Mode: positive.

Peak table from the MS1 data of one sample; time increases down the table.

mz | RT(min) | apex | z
158.005 | 4.01 | 1.4e1 | -
112.965 | 4.02 | 1.2e1 | -
145.929 | 4.03 | 1.2e1 | -
126.964 | 4.04 | 1.0e1 | -
114.972 | 4.05 | 1.1e1 | -
331.552 | 4.07 | 1.7e1 | -
716.025 | 4.07 | 1.1e1 | -
143.963 | 4.07 | 1.0e1 | -
618.574 | 4.08 | 2.0e1 | -
330.549 | 4.08 | 3.9e1 | 2
280.027 | 4.09 | 2.0e1 | -
925.201 | 4.10 | 4.1e1 | 1
728.211 | 4.10 | 2.6e1 | -
478.562 | 4.11 | 2.7e1 | -
1407.180 | 4.11 | 1.7e1 | -
293.063 | 4.12 | 3.9e1 | -
361.059 | 4.12 | 3.1e1 | -
322.174 | 4.12 | 2.7e1 | -
1070.130 | 4.12 | 1.7e1 | -
304.165 | 4.12 | 1.6e1 | -
481.982 | 4.13 | 1.8e1 | -
477.051 | 4.13 | 1.0e1 | -
481.100 | 4.14 | 2.2e1 | -
625.157 | 4.14 | 1.2e1 | -
757.215 | 4.14 | 2.0e1 | -
691.320 | 4.15 | 1.0e1 | -
691.646 | 4.16 | 1.5e1 | -
773.184 | 4.17 | 4.2e1 | -
110.022 | 4.17 | 1.1e1 | -
1151.298 | 4.18 | 4.9e1 | 1
1129.313 | 4.18 | 3.6e1 | -
603.111 | 4.18 | 2.8e1 | -
156.968 | 4.18 | 1.1e1 | -
1151.278 | 4.19 | 4.6e1 | 1
593.125 | 4.19 | 3.6e1 | -
330.551 | 4.19 | 3.5e1 | -
665.079 | 4.19 | 3.4e1 | -
1185.214 | 4.19 | 1.8e1 | -
957.139 | 4.19 | 1.8e1 | -
610.262 | 4.19 | 1.7e1 | -
569.330 | 4.19 | 1.1e1 | -
664.081 | 4.19 | 3.9e1 | -
115.967 | 4.19 | 1.5e1 | -
100.509 | 4.21 | 1.1e1 | -
181.052 | 4.22 | 2.7e1 | -
171.996 | 4.22 | 9.1e0 | -
611.156 | 4.23 | 4.5e1 | -
115.963 | 4.23 | 1.6e1 | -
607.110 | 4.23 | 1.2e1 | -
1181.310 | 4.23 | 1.1e1 | -
481.265 | 4.24 | 2.9e1 | -
757.217 | 4.24 | 1.9e1 | -
158.007 | 4.24 | 1.1e1 | -
236.940 | 4.25 | 1.4e1 | -
154.992 | 4.27 | 1.5e1 | -
117.939 | 4.27 | 1.1e1 | -
156.963 | 4.27 | 1.0e1 | -
171.994 | 4.28 | 1.2e1 | -
145.932 | 4.30 | 1.4e1 | -
634.134 | 4.30 | 1.2e1 | -
1212.316 | 4.30 | 5.1e1 | -
529.038 | 4.30 | 3.4e1 | -
325.044 | 4.30 | 2.5e1 | -
593.148 | 4.30 | 1.6e1 | -
646.089 | 4.31 | 2.4e1 | -
738.077 | 4.31 | 1.4e1 | -
169.981 | 4.32 | 1.5e1 | -
612.174 | 4.32 | 1.4e1 | -
326.045 | 4.32 | 1.1e1 | -
531.051 | 4.33 | 1.2e1 | -
209.080 | 4.35 | 1.1e1 | -
139.027 | 4.35 | 1.0e1 | -
159.961 | 4.35 | 1.6e1 | -
115.967 | 4.38 | 1.6e1 | -
186.959 | 4.40 | 3.6e1 | -
525.293 | 4.40 | 1.8e1 | -
158.004 | 4.40 | 1.5e1 | -
433.120 | 4.40 | 1.1e1 | -
111.984 | 4.41 | 2.4e1 | -
147.048 | 4.41 | 2.3e1 | -
426.033 | 4.41 | 2.3e1 | -
755.179 | 4.41 | 2.2e1 | -
105.033 | 4.41 | 1.9e1 | -
567.153 | 4.41 | 1.4e1 | -
407.055 | 4.41 | 1.3e1 | -
1435.328 | 4.42 | 2.9e1 | -
664.079 | 4.42 | 2.8e1 | -
1544.414 | 4.42 | 2.0e1 | -
449.112 | 4.42 | 1.2e1 | -
373.241 | 4.43 | 1.5e1 | -
177.058 | 4.43 | 1.4e1 | -
652.109 | 4.43 | 1.4e1 | -
801.193 | 4.44 | 5.0e1 | -
840.116 | 4.44 | 4.9e1 | -
1271.317 | 4.44 | 3.3e1 | 1
652.125 | 4.44 | 2.4e1 | -
421.066 | 4.44 | 2.0e1 | 2
663.138 | 4.44 | 1.7e1 | -
219.105 | 4.45 | 3.6e1 | -
785.199 | 4.45 | 2.7e1 | -
803.201 | 4.45 | 1.9e1 | -
235.188 | 4.45 | 1.6e1 | -
678.583 | 4.45 | 1.3e1 | -
835.196 | 4.45 | 9.1e0 | -
593.145 | 4.47 | 2.6e1 | -
339.061 | 4.47 | 1.3e1 | -
111.988 | 4.48 | 2.6e1 | -
117.945 | 4.48 | 1.2e1 | -
577.168 | 4.49 | 2.4e1 | -
145.932 | 4.49 | 1.7e1 | -
156.968 | 4.49 | 1.0e1 | -
611.167 | 4.50 | 3.7e1 | -
579.173 | 4.50 | 3.7e1 | -
169.977 | 4.50 | 1.6e1 | -
155.033 | 4.50 | 1.3e1 | -
737.078 | 4.51 | 2.2e1 | -
159.970 | 4.51 | 1.0e1 | -
100.508 | 4.51 | 1.0e1 | -
594.144 | 4.52 | 1.1e1 | -
801.222 | 4.53 | 4.9e1 | -
772.210 | 4.54 | 1.5e1 | -
100.511 | 4.54 | 1.2e1 | -
111.020 | 4.55 | 4.8e1 | -
715.136 | 4.55 | 4.7e1 | -
565.162 | 4.55 | 3.5e1 | -
593.157 | 4.55 | 3.5e1 | -
682.147 | 4.55 | 3.0e1 | -
169.980 | 4.55 | 1.6e1 | -
186.957 | 4.56 | 3.6e1 | -
624.144 | 4.56 | 1.0e1 | -
279.170 | 4.57 | 4.1e1 | -
609.193 | 4.59 | 3.2e1 | -
111.985 | 4.59 | 2.2e1 | -
156.969 | 4.59 | 1.1e1 | -
758.212 | 4.60 | 1.7e1 | -
789.217 | 4.60 | 1.6e1 | -
610.189 | 4.60 | 1.3e1 | -
258.885 | 4.60 | 1.0e1 | -
111.019 | 4.62 | 3.8e1 | -
159.961 | 4.62 | 1.4e1 | -
139.027 | 4.62 | 1.1e1 | -
481.224 | 4.63 | 1.1e1 | -
100.508 | 4.63 | 9.1e0 | -
581.156 | 4.63 | 3.5e1 | -
145.929 | 4.64 | 1.2e1 | -
149.959 | 4.64 | 9.1e0 | -
611.171 | 4.65 | 3.3e1 | -
139.989 | 4.65 | 1.2e1 | -
158.000 | 4.66 | 1.0e1 | -
369.129 | 4.67 | 1.3e1 | -
175.076 | 4.67 | 1.0e1 | -
610.175 | 4.68 | 1.2e1 | -
609.180 | 4.68 | 3.9e1 | -
437.985 | 4.68 | 1.4e1 | -
552.224 | 4.68 | 9.4e0 | -
546.200 | 4.69 | 9.4e0 | -
303.045 | 4.70 | 3.9e1 | -
545.190 | 4.71 | 5.1e1 | -
360.159 | 4.71 | 4.2e1 | -
313.149 | 4.71 | 2.6e1 | -
423.121 | 4.71 | 9.8e0 | -
577.148 | 4.72 | 4.3e1 | -
165.057 | 4.72 | 4.3e1 | -
289.989 | 4.72 | 2.9e1 | -
280.064 | 4.72 | 1.7e1 | -
589.182 | 4.72 | 1.2e1 | -
625.180 | 4.74 | 2.4e1 | -
111.983 | 4.74 | 2.2e1 | -
100.507 | 4.74 | 1.0e1 | -
655.184 | 4.76 | 5.1e1 | -
112.017 | 4.78 | 1.9e1 | -
340.085 | 4.78 | 1.4e1 | -
143.962 | 4.78 | 1.0e1 | -
111.986 | 4.79 | 2.1e1 | -
577.160 | 4.82 | 4.5e1 | -
158.005 | 4.82 | 1.5e1 | -
115.968 | 4.82 | 1.5e1 | -
154.993 | 4.83 | 1.3e1 | -
114.972 | 4.84 | 1.2e1 | -
758.345 | 4.85 | 1.5e1 | -
428.072 | 4.85 | 4.3e1 | -
1655.386 | 4.85 | 3.2e1 | -
815.200 | 4.85 | 2.3e1 | -
678.087 | 4.86 | 4.4e1 | -
828.170 | 4.86 | 3.0e1 | -
429.076 | 4.86 | 2.9e1 | -
463.118 | 4.86 | 2.1e1 | -
944.139 | 4.86 | 1.3e1 | -
1625.345 | 4.87 | 4.3e1 | -
375.008 | 4.87 | 3.5e1 | -
833.214 | 4.87 | 3.0e1 | -
813.170 | 4.87 | 2.8e1 | -
764.179 | 4.87 | 2.7e1 | -
1571.434 | 4.87 | 2.6e1 | -
165.057 | 4.87 | 2.5e1 | -
818.230 | 4.87 | 9.1e0 | -
1594.349 | 4.88 | 4.8e1 | 1
800.678 | 4.88 | 2.4e1 | -
624.286 | 4.88 | 1.7e1 | -
797.661 | 4.89 | 3.7e1 | 2
